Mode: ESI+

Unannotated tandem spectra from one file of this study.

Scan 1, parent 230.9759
{190.054, 693},
{173.132, 570},
{154.962, 457},
{147.117, 943},
{118.998, 438},
{72.044, 999},
{58.065, 778}

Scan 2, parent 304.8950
{246.860, 171},
{164.082, 395},
{151.103, 492},
{105.954, 154},
{96.018, 320},
{90.977, 999}

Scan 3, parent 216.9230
{187.961, 361},
{165.132, 361},
{135.107, 661},
{56.057, 999}

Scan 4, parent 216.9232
{170.068, 356},
{155.071, 343},
{114.957, 420},
{113.109, 823},
{97.040, 999},
{93.902, 675},
{80.948, 863}

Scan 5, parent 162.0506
{103.039, 999},
{102.091, 674},
{85.028, 212},
{60.081, 815}

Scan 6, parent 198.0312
{182.189, 38},
{163.147, 23},
{163.111, 32},
{157.006, 88},
{156.092, 31},
{143.985, 45},
{141.091, 42},
{140.090, 34},
{133.988, 203},
{122.096, 31},
{116.108, 43},
{115.978, 999},
{113.107, 51},
{113.000, 24},
{95.086, 38},
{74.952, 31},
{59.061, 41},
{52.018, 26}

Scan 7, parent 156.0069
{156.007, 94},
{142.986, 50},
{132.991, 352},
{114.980, 999}

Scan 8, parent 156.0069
{156.007, 98},
{142.986, 42},
{133.988, 107},
{132.990, 716},
{124.051, 50},
{115.977, 97},
{114.980, 999},
{99.989, 36},
{99.959, 112},
{85.075, 48},
{73.953, 65}

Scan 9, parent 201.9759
{200.064, 587},
{139.058, 999},
{132.976, 658}

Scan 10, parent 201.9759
{198.046, 178},
{178.961, 438},
{174.099, 999},
{160.950, 723},
{114.957, 664}

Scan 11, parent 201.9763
{62.049, 999}

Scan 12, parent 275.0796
{275.078, 286},
{229.077, 691},
{214.122, 837},
{190.058, 833},
{187.148, 367},
{147.081, 304},
{139.077, 330},
{119.085, 882},
{73.028, 999}

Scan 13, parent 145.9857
{145.985, 725},
{131.962, 863},
{105.954, 342},
{104.958, 999},
{104.095, 393},
{103.956, 418},
{88.075, 950},
{86.032, 725}

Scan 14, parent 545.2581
{114.893, 153},
{112.896, 637},
{67.054, 431},
{58.066, 214},
{57.053, 999}

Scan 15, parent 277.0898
{277.090, 999},
{249.148, 125},
{231.142, 111},
{205.102, 57},
{187.071, 109},
{165.127, 47},
{140.143, 59},
{115.039, 80}

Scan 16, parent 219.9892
{205.092, 955},
{177.967, 567},
{174.128, 712},
{148.114, 999},
{138.105, 946},
{133.978, 362},
{131.081, 987},
{114.980, 537},
{109.076, 430},
{105.982, 324},
{74.953, 307},
{73.028, 727}

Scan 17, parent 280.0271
{245.226, 124},
{238.189, 148},
{234.148, 146},
{220.989, 252},
{190.122, 156},
{180.959, 999},
{164.906, 91},
{152.965, 220},
{149.024, 107},
{69.070, 199},
{67.059, 105}

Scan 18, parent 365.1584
{365.157, 999},
{333.277, 154},
{292.226, 168},
{273.123, 98},
{175.076, 134},
{145.041, 58},
{107.086, 63},
{89.060, 101}

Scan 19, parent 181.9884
{141.959, 606},
{139.072, 434},
{96.972, 593},
{93.058, 276},
{81.052, 862},
{55.054, 999}

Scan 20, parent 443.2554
{387.113, 473},
{293.073, 500},
{91.054, 476},
{59.061, 999}

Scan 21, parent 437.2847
{332.279, 656},
{306.209, 573},
{269.039, 518},
{243.101, 958},
{238.036, 817},
{204.138, 474},
{185.135, 732},
{184.007, 881},
{171.080, 624},
{148.051, 675},
{137.133, 700},
{133.101, 999},
{101.964, 656},
{90.976, 442},
{80.948, 808},
{73.028, 808},
{64.977, 569},
{55.054, 563}

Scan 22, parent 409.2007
{391.229, 540},
{391.089, 833},
{363.143, 332},
{352.045, 519},
{308.111, 855},
{292.107, 740},
{278.946, 999},
{261.159, 577},
{248.104, 794},
{192.110, 358},
{185.134, 412},
{169.102, 730},
{152.070, 416},
{143.086, 505},
{135.117, 713},
{111.063, 364},
{110.097, 594},
{74.060, 500}

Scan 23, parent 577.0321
{280.882, 316},
{184.073, 999},
{104.107, 406},
{86.096, 616}

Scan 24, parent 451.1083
{267.068, 261},
{169.061, 999},
{121.009, 280},
{55.054, 237}

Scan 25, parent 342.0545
{319.038, 397},
{301.027, 999},
{300.021, 201},
{282.010, 189},
{262.145, 25},
{258.024, 38},
{257.021, 56},
{231.868, 35},
{230.103, 28},
{228.090, 32},
{225.123, 25},
{224.977, 34},
{218.117, 63},
{213.865, 24},
{201.866, 39},
{115.095, 28},
{85.029, 46},
{73.076, 41}

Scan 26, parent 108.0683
{92.057, 344},
{91.058, 128},
{67.042, 999}

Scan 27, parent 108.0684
{106.073, 311},
{106.028, 388},
{93.057, 524},
{81.040, 678},
{80.050, 999},
{67.054, 355},
{67.042, 484}

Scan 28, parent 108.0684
{106.114, 30},
{105.110, 84},
{104.107, 999},
{93.058, 47},
{91.054, 30},
{80.049, 49},
{79.084, 36},
{67.042, 69},
{67.029, 39},
{58.065, 40}

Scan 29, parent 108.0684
{93.057, 999},
{92.058, 466},
{67.042, 579},
{66.047, 933}

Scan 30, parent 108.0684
{90.052, 186},
{67.041, 145},
{63.063, 364},
{62.057, 999}

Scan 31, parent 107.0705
{107.068, 455},
{79.055, 204},
{66.033, 999}

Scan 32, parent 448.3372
{430.388, 999},
{341.280, 993},
{251.176, 672},
{209.132, 619},
{133.087, 682},
{107.060, 449},
{90.046, 460}

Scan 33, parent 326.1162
{309.154, 85},
{280.177, 90},
{246.019, 43},
{238.163, 62},
{211.030, 16},
{196.071, 999},
{186.970, 19},
{184.998, 26},
{178.061, 22},
{121.010, 16},
{61.076, 23}

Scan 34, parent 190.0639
{160.132, 351},
{148.112, 641},
{144.114, 999},
{144.080, 572},
{129.039, 374},
{127.086, 648},
{122.965, 570}

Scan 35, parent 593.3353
{575.212, 505},
{340.140, 322},
{137.095, 449},
{137.057, 454},
{125.096, 710},
{102.068, 975},
{81.071, 776},
{71.085, 999}

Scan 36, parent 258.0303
{199.037, 10},
{184.073, 57},
{156.983, 13},
{125.000, 25},
{104.107, 999},
{86.096, 49},
{60.081, 38},
{57.033, 15}

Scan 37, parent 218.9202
{191.118, 952},
{173.135, 999},
{173.096, 524},
{90.976, 729},
{79.054, 403}

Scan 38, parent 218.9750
{201.101, 230},
{201.061, 76},
{177.109, 268},
{172.987, 84},
{164.058, 275},
{154.932, 470},
{137.060, 94},
{136.923, 811},
{120.066, 74},
{95.050, 211},
{56.965, 999}

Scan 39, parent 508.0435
{372.067, 248},
{354.061, 49},
{348.149, 52},
{268.057, 92},
{256.963, 27},
{237.952, 80},
{235.984, 79},
{221.003, 415},
{208.977, 84},
{198.996, 41},
{196.034, 999},
{160.034, 57},
{148.070, 36},
{140.990, 30},
{132.987, 45},
{120.091, 119},
{116.992, 155},
{104.992, 117}

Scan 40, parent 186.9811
{131.085, 999},
{105.048, 930}

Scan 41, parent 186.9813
{155.071, 134},
{119.975, 59},
{100.957, 121},
{88.022, 999}

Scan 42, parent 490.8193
{391.251, 334},
{386.889, 687},
{361.353, 436},
{321.797, 440},
{318.926, 500},
{314.797, 672},
{311.866, 327},
{299.911, 368},
{279.004, 270},
{277.069, 364},
{249.945, 590},
{249.074, 541},
{224.055, 668},
{218.905, 838},
{191.030, 999},
{97.026, 338},
{75.044, 507},
{60.064, 770}

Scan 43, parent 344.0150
{256.035, 287},
{241.012, 459},
{228.040, 124},
{210.027, 114},
{184.014, 183},
{168.977, 73},
{156.089, 82},
{154.987, 210},
{141.979, 72},
{138.008, 122},
{128.971, 83},
{126.956, 74},
{112.099, 999},
{110.997, 104},
{95.973, 63},
{82.966, 180},
{80.950, 166},
{70.065, 147}

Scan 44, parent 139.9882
{97.084, 999},
{96.119, 360},
{95.069, 405},
{80.074, 476}

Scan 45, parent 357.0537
{357.056, 77},
{339.346, 35},
{339.042, 113},
{315.041, 59},
{296.094, 19},
{281.140, 26},
{268.998, 29},
{240.097, 29},
{233.986, 23},
{220.108, 22},
{191.119, 24},
{165.996, 21},
{161.096, 21},
{134.060, 999},
{123.116, 33},
{88.075, 23},
{73.047, 34},
{59.060, 31}

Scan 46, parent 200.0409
{200.040, 999},
{194.119, 100},
{182.126, 178},
{171.076, 121},
{137.965, 55},
{124.086, 192},
{113.112, 59},
{98.097, 61},
{90.976, 50},
{84.960, 75}

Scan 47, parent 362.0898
{163.113, 96},
{59.060, 999}

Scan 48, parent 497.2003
{480.327, 156},
{361.215, 929},
{354.864, 246},
{326.894, 466},
{257.077, 525},
{250.100, 461},
{239.116, 179},
{219.061, 335},
{218.042, 319},
{187.132, 401},
{186.129, 999},
{185.122, 454},
{62.981, 561}

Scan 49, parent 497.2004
{411.287, 363},
{392.773, 189},
{383.206, 880},
{382.087, 338},
{361.225, 775},
{341.122, 332},
{324.812, 131},
{288.053, 107},
{284.026, 308},
{207.888, 172},
{186.129, 999},
{90.976, 260}

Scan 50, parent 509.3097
{438.209, 884},
{437.233, 999}

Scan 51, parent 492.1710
{424.183, 999},
{406.172, 742},
{378.182, 799},
{307.102, 567},
{162.051, 282},
{146.096, 574},
{108.068, 450},
{101.115, 445},
{84.081, 615},
{80.948, 449},
{70.065, 927},
{65.039, 322},
{56.049, 527},
{51.023, 406}

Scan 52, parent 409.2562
{363.195, 640},
{361.058, 536},
{347.294, 422},
{313.210, 733},
{303.232, 290},
{224.078, 392},
{198.070, 280},
{153.091, 403},
{126.066, 603},
{123.081, 781},
{116.062, 295},
{97.101, 746},
{89.060, 717},
{74.024, 577},
{59.060, 999},
{57.070, 855}

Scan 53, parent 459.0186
{390.003, 999},
{326.996, 591},
{303.993, 513},
{295.724, 238},
{285.988, 153},
{217.995, 773},
{59.060, 323}

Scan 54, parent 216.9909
{216.990, 379},
{141.065, 621},
{112.979, 999}

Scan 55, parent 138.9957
{104.107, 999},
{80.049, 315}

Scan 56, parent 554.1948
{492.049, 406},
{388.061, 549},
{387.928, 401},
{386.065, 999},
{385.059, 209},
{369.045, 232},
{368.056, 165},
{367.039, 884},
{363.102, 278},
{362.092, 476},
{232.005, 131},
{230.009, 209},
{196.071, 457}

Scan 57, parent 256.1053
{256.105, 999},
{254.154, 104},
{210.013, 75},
{196.148, 102},
{170.097, 135},
{138.102, 85},
{115.075, 220},
{105.955, 62}

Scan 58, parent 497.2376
{497.234, 999},
{410.732, 35},
{191.067, 84},
{145.024, 29},
{89.060, 85},
{73.028, 59}

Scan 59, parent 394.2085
{377.261, 343},
{371.188, 478},
{242.153, 430},
{226.175, 851},
{195.048, 356},
{187.096, 509},
{155.072, 642},
{144.082, 428},
{111.044, 999},
{98.061, 387}

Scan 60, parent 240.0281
{240.028, 999},
{223.097, 59},
{204.102, 58},
{196.097, 82},
{134.954, 78},
{134.090, 65},
{113.107, 133},
{74.096, 59},
{69.069, 91}
